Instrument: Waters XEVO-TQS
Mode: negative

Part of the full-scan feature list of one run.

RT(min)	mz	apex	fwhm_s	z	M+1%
2.01	60.930	9.5e6	14	-	-
2.01	61.955	9.5e6	16	-	-
2.01	62.147	8.7e6	14	-	-
2.01	60.994	7.9e6	16	-	-
2.01	61.122	7.4e6	14	-	-
2.01	60.802	7.1e6	14	-	-
2.01	61.058	6.8e6	16	-	-
2.01	62.275	6.4e6	16	-	-
2.01	61.251	6.3e6	12	-	-
2.01	232.681	6.2e6	29	-	-
2.01	61.315	5.9e6	10	-	-
2.01	230.760	4.4e6	12	-	-
2.01	230.953	4.3e6	16	-	-
2.01	234.795	4.0e6	45	-	-
2.01	232.425	3.9e6	14	-	-
2.01	206.940	3.7e6	18	-	-
2.01	203.610	3.7e6	29	-	-
2.01	132.529	3.4e6	57	-	-
2.01	207.388	2.9e6	20	-	-
2.01	136.627	2.9e6	37	-	-
2.01	159.681	2.8e6	20	-	-
2.01	203.482	2.7e6	77	-	-
2.01	207.580	2.6e6	27	-	-
2.01	207.900	2.6e6	27	-	-
2.01	207.132	2.5e6	24	-	-
2.01	231.145	2.5e6	41	-	-
2.01	168.838	2.4e6	59	-	-
2.01	282.883	1.6e6	29	-	-
2.01	231.401	1.5e6	22	-	-
2.01	114.598	1.5e6	22	-	-
2.01	314.386	1.4e6	14	-	-
2.01	296.906	1.4e6	20	-	-
2.01	208.220	1.3e6	16	-	-
2.04	61.699	9.6e6	14	-	-
2.04	61.635	7.8e6	14	-	-
2.04	134.962	6.2e6	51	-	-
2.04	135.026	6.1e6	18	-	-
2.04	134.898	6.1e6	35	-	-
2.04	61.507	5.2e6	14	-	-
2.04	134.706	5.2e6	59	-	-
2.04	134.770	5.0e6	18	-	-
2.04	61.443	4.8e6	12	-	-
2.04	134.450	4.8e6	16	-	-
2.04	205.787	4.5e6	43	-	-
2.04	173.321	4.0e6	29	-	-
2.04	134.514	4.0e6	16	-	-
2.04	61.379	3.8e6	12	-	-
2.04	160.001	3.7e6	14	-	-
2.04	233.194	3.6e6	20	-	-
2.04	207.004	3.2e6	12	-	-
2.04	206.812	3.2e6	22	-	-
2.04	206.684	2.7e6	22	-	-
2.04	160.065	2.6e6	14	-	-
2.04	135.346	2.5e6	12	-	-
2.04	159.937	2.4e6	55	-	-
2.04	208.092	2.4e6	22	-	-
2.04	60.418	2.3e6	12	-	-
2.04	207.964	2.3e6	51	-	-
2.04	295.049	2.2e6	16	-	-
2.04	160.257	2.2e6	27	-	-
2.04	234.282	2.2e6	49	-	-
2.04	208.028	2.1e6	18	-	-
2.04	207.516	2.1e6	49	-	-
2.04	207.260	2.1e6	22	-	-
2.04	283.139	2.0e6	22	-	-
2.04	154.686	2.0e6	24	-	-
2.04	161.602	2.0e6	24	-	-
2.04	159.425	1.7e6	29	-	-
2.04	116.775	1.5e6	12	-	-
2.04	161.474	1.2e6	22	-	-
2.07	132.977	4.3e6	20	-	-
2.07	205.851	4.2e6	55	-	-
2.07	205.659	3.8e6	22	-	-
2.07	207.196	3.8e6	10	-	-
2.07	232.489	3.7e6	57	-	-
2.07	206.876	3.5e6	14	-	-
2.07	160.129	3.3e6	12	-	-
2.07	207.068	3.2e6	24	-	-
2.07	159.745	3.1e6	18	-	-
2.07	205.339	3.1e6	37	-	-
2.07	325.079	3.1e6	37	-	-
2.07	236.331	2.5e6	33	-	-
2.07	136.691	2.5e6	37	-	-
2.07	206.748	2.4e6	29	-	-
2.07	133.297	2.3e6	27	-	-
2.07	325.655	2.2e6	14	-	-
2.07	310.608	2.1e6	24	-	-
2.07	334.747	2.0e6	31	-	-
2.07	137.204	1.9e6	29	-	-
2.07	223.845	1.9e6	24	-	-
2.07	208.156	1.8e6	16	-	-
2.07	313.681	1.8e6	31	-	-
2.07	218.978	1.7e6	41	-	-
2.07	159.489	1.7e6	55	-	-
2.07	155.134	1.7e6	14	-	-
2.07	297.290	1.6e6	51	-	-
2.11	95.001	6.5e6	18	-	-
2.11	60.610	6.3e6	12	-	-
2.11	60.674	6.2e6	14	-	-
2.11	94.873	5.7e6	41	-	-
2.11	134.834	5.3e6	20	-	-
2.11	135.090	5.1e6	37	-	-
2.11	135.218	5.0e6	12	-	-
2.11	205.723	4.8e6	43	-	-
2.11	134.642	4.7e6	20	-	-
2.11	60.546	4.6e6	18	-	-
2.11	94.617	4.5e6	39	-	-
2.11	135.154	4.3e6	20	-	-
2.11	203.866	4.3e6	24	-	-
2.11	207.708	3.9e6	16	-	-
2.11	136.435	3.7e6	18	-	-
2.11	159.809	3.4e6	20	-	-
2.11	133.169	3.3e6	22	-	-
2.11	133.233	3.1e6	22	-	-
2.11	235.115	3.0e6	59	-	-
2.11	235.243	2.8e6	43	-	-
2.11	207.452	2.8e6	14	-	-
2.11	154.750	2.6e6	59	-	-
2.11	136.947	2.5e6	33	-	-
2.11	161.666	2.5e6	45	-	-
2.11	161.858	2.5e6	47	-	-
2.11	136.563	2.5e6	27	-	-
2.11	161.794	2.4e6	39	-	-
2.11	204.250	2.3e6	12	-	-
2.11	136.883	2.2e6	35	-	-
2.11	169.030	2.2e6	27	-	-
2.11	230.440	2.1e6	35	-	-
2.11	338.845	2.1e6	16	-	-
2.11	187.473	2.0e6	29	-	-
2.11	169.351	2.0e6	10	-	-
2.11	115.046	1.8e6	22	-	-
2.11	168.518	1.7e6	55	-	-
2.11	189.586	1.6e6	20	-	-
2.11	283.523	1.6e6	18	-	-
2.11	254.901	1.6e6	22	-	-
2.11	283.075	1.6e6	16	-	-
2.11	221.796	1.4e6	18	-	-
2.11	159.361	1.3e6	20	-	-
2.14	232.745	5.0e6	29	-	-
2.14	203.994	4.6e6	18	-	-
2.14	132.913	4.5e6	59	-	-
2.14	132.721	4.3e6	41	-	-
2.14	132.785	4.2e6	27	-	-
2.14	132.849	3.8e6	24	-	-
2.14	204.058	3.8e6	49	-	-
2.14	205.595	3.8e6	47	-	-
2.14	206.043	3.7e6	37	-	-
2.14	233.130	3.6e6	43	-	-
2.14	324.695	3.2e6	102	-	-
2.14	230.696	3.2e6	41	-	-
2.14	95.321	3.0e6	14	-	-
2.14	204.122	3.0e6	41	-	-
2.14	297.098	2.8e6	63	-	-
2.14	230.888	2.8e6	24	-	-
2.14	236.780	2.3e6	82	-	-
2.14	207.644	2.3e6	63	-	-
2.14	207.836	2.3e6	41	-	-
2.14	206.299	2.2e6	51	-	-
2.14	236.651	2.1e6	31	-	-
2.14	335.067	1.9e6	35	-	-
2.14	218.914	1.9e6	14	-	-
2.14	223.717	1.8e6	71	-	-
2.14	146.809	1.8e6	39	-	-
2.14	189.650	1.7e6	20	-	-
2.14	187.665	1.6e6	20	-	-
2.14	236.523	1.6e6	31	-	-
2.14	283.267	1.3e6	12	-	-
2.14	335.131	1.3e6	22	-	-
2.17	232.553	3.9e6	51	-	-
2.17	234.731	3.7e6	51	-	-
2.17	169.287	3.2e6	41	-	-
2.17	205.467	3.2e6	71	-	-
2.17	205.531	3.2e6	37	-	-
2.17	231.017	3.1e6	22	-	-
2.17	231.081	3.0e6	29	-	-
2.17	230.504	2.6e6	37	-	-
2.17	136.819	2.4e6	53	-	-
2.17	255.221	2.1e6	47	-	-
2.17	339.037	2.0e6	96	-	-
2.21	232.874	5.0e6	51	-	-
2.21	205.915	4.8e6	29	-	-
2.21	232.938	4.5e6	47	-	-
2.21	206.107	4.4e6	22	-	-
2.21	234.666	4.1e6	53	-	-
2.21	234.923	3.5e6	43	-	-
2.21	230.632	3.3e6	33	-	-
2.21	230.568	3.2e6	31	-	-
2.21	205.403	2.9e6	31	-	-
2.21	230.376	2.4e6	31	-	-
2.21	236.459	2.0e6	14	-	-
2.21	236.587	1.5e6	33	-	-
2.24	232.809	5.1e6	29	-	-
2.24	232.617	4.4e6	51	-	-
2.24	233.002	4.1e6	47	-	-
2.24	236.908	2.7e6	27	-	-
2.24	232.297	2.6e6	27	-	-
2.24	203.354	2.5e6	27	-	-
2.24	236.844	2.4e6	37	-	-
2.24	295.305	2.1e6	24	-	-
2.24	168.582	2.0e6	77	-	-
